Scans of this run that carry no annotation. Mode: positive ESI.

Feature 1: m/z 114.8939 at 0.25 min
69.0698 28
72.0806 100
74.0962 55
79.0540 79
96.0806 55

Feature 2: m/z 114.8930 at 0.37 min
67.0070 27
72.0808 100
74.0961 34
79.0540 59
80.0573 30
96.0805 56
114.8935 23

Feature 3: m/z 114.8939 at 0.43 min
72.0805 100
74.0961 34
79.0539 89
84.9768 30
96.0804 43

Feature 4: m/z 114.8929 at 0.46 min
50.9572 33
69.0697 52
72.0805 100
74.0963 42
79.0541 81
81.0401 28
96.0805 93
114.8927 37

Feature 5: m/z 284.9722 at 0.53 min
53.9515 44
112.8953 100
199.8173 46
213.0729 96
257.2787 52

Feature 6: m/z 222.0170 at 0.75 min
98.9752 100
116.9857 55
134.9962 17
140.0016 14
158.0121 12
181.0715 16
222.0164 4

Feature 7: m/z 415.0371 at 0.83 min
68.9569 4
237.9904 100
255.9920 39
259.1487 5
274.0025 6
339.6749 5

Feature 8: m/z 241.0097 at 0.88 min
75.1001 5
92.0558 5
98.9752 100
116.9858 54
134.9961 17
140.0014 14
148.8093 12
148.8184 9
173.9872 5
177.0069 9
193.2079 6
231.0744 6

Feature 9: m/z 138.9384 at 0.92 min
65.0600 5
93.0446 46
117.1055 5
121.0394 100
131.1353 5

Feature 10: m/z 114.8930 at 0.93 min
72.0807 100
79.0539 64
96.0806 31
114.8928 18

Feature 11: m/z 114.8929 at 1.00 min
72.0807 100
74.0963 26
78.9319 27
79.0542 77
91.0574 26
96.0807 66
107.0675 30

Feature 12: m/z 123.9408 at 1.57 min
66.0386 31
80.0493 96
81.0525 37
82.0525 34
83.0601 100

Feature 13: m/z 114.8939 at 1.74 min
69.0697 56
72.0806 84
79.0540 100
96.0805 84

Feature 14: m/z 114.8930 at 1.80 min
58.9401 39
69.0697 54
72.0806 86
74.0963 48
79.0541 100
85.0156 29
96.0806 65
97.0645 40
106.9664 32

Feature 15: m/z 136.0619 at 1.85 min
67.0289 6
92.0240 8
106.0433 4
119.0350 23
136.0615 100

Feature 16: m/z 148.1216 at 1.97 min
87.0440 13
88.0473 40
89.0481 100
148.1216 9

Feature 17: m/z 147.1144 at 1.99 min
87.0440 92
88.0473 100
92.9907 4
121.9934 4

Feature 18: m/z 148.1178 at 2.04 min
63.9993 5
87.0438 10
88.0474 47
89.0482 100
89.0507 15
100.0403 5
148.1217 10

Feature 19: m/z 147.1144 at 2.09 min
87.0440 89
88.0473 100

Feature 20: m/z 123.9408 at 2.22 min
80.0493 65
82.0523 72
83.0602 100
96.0441 58

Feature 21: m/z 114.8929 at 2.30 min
51.0006 25
70.0650 51
72.0805 100
79.0540 78
91.0572 32
95.0628 27
96.0805 60
114.8926 29

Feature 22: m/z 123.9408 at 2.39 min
80.0493 42
83.0602 100
93.0504 28
121.0649 29

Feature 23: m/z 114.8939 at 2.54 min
69.0698 38
70.0652 27
72.0806 100
79.0540 80
96.0806 82

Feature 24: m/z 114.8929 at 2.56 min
69.0698 56
72.0806 85
74.0962 31
79.0540 100
96.0805 84
97.0642 43

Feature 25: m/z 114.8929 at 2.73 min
69.0697 49
72.0805 100
74.0961 42
79.0540 81
82.8749 25
96.0806 67

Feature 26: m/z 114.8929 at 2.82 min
69.0697 50
72.0807 64
74.0963 32
79.0540 100
96.0805 47
97.9074 27
97.9109 30

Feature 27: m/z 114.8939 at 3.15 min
69.0697 29
72.0806 100
74.0966 32
76.9778 30
79.0541 81
86.0965 37
96.0806 80
97.0646 34

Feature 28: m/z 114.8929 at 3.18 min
62.9734 28
72.0806 60
79.0541 100
96.0806 68
97.0646 46
113.0261 26

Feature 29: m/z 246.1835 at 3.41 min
73.9059 5
104.1069 100
105.1102 89
112.8955 16
114.8928 6
212.9277 6
223.0700 5

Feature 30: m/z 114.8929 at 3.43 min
54.0569 27
69.0697 42
72.0807 68
74.0599 31
79.0540 100
96.0807 56

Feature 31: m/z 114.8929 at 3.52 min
50.9691 27
69.0698 46
72.0806 88
79.0540 89
80.0574 41
96.0805 100

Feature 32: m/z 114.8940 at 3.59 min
53.0377 31
64.0779 28
67.9742 30
69.0697 48
72.0806 88
74.0961 39
74.9028 27
79.0541 100
85.0107 26
96.0806 73

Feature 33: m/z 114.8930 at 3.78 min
69.0698 39
72.0805 98
77.9448 28
79.0540 100
80.0572 30
97.0648 33
110.8983 31

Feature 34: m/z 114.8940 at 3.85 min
57.0790 24
72.0806 85
79.0541 100
96.0805 76

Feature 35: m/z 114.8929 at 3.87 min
66.9020 33
69.0697 37
69.0878 33
72.0806 96
74.0600 30
74.0964 39
79.0541 100
93.0549 36
96.0808 40

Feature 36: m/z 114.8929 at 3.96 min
72.0806 84
79.0540 100
96.0806 59

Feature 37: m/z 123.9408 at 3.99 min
59.9428 29
82.0523 36
83.0602 100
96.0442 41

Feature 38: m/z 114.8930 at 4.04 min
72.0806 61
79.0540 100
80.0577 29
84.8842 28
86.9138 28
96.0806 74
97.0644 32
114.8928 36

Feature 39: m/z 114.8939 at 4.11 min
58.9358 30
69.0698 45
72.0806 68
73.0646 37
74.0962 32
74.9272 28
75.9421 29
79.0540 100
96.0808 70
114.8932 43

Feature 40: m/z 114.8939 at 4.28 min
69.0697 54
70.0650 26
72.0806 100
74.0597 31
74.0963 37
76.9421 25
79.0540 72
93.1016 27
96.0806 65
97.8681 28
114.8928 31

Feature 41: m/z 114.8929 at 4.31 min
68.9868 30
69.0697 45
72.0807 69
74.0960 38
79.0540 100
96.0805 84

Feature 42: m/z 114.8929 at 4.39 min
51.0752 32
60.0860 29
69.0699 32
72.0805 81
79.0539 100
96.0805 54
107.0278 34

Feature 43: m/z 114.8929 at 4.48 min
69.0697 37
72.0806 82
78.1139 28
79.0540 100
96.0804 84
97.0648 41

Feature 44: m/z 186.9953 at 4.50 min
55.0551 6
64.0127 5
88.0215 6
104.9921 100
110.0908 5
112.8953 5
137.1427 5
143.9884 7
179.8321 6

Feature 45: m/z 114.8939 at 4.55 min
53.9728 35
69.0698 36
72.0806 78
78.1125 28
79.0541 100
96.0805 97
104.0213 29

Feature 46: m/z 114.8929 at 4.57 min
72.0806 95
74.0962 61
79.0540 100
96.0806 91
111.9515 30

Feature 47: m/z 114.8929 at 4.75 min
61.8920 27
69.0698 37
72.0806 100
79.0541 85
96.0805 79
98.0465 30
104.0485 34

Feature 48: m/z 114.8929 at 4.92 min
69.0698 57
72.0806 80
74.0962 36
79.0540 100
96.0804 92
97.0646 33

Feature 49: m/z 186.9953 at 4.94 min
59.0684 6
71.0379 7
89.0538 5
104.9922 100
113.0331 7

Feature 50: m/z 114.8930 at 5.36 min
69.0698 29
72.0806 90
79.0542 100
96.0807 44

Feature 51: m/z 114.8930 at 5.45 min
67.0541 44
72.0806 100
76.0756 31
79.0541 78
96.0806 85
97.0837 29

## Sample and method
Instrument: Thermo Fusion
Run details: run type: standard; method: positive ion mode; material: metabolite standards
Dataset: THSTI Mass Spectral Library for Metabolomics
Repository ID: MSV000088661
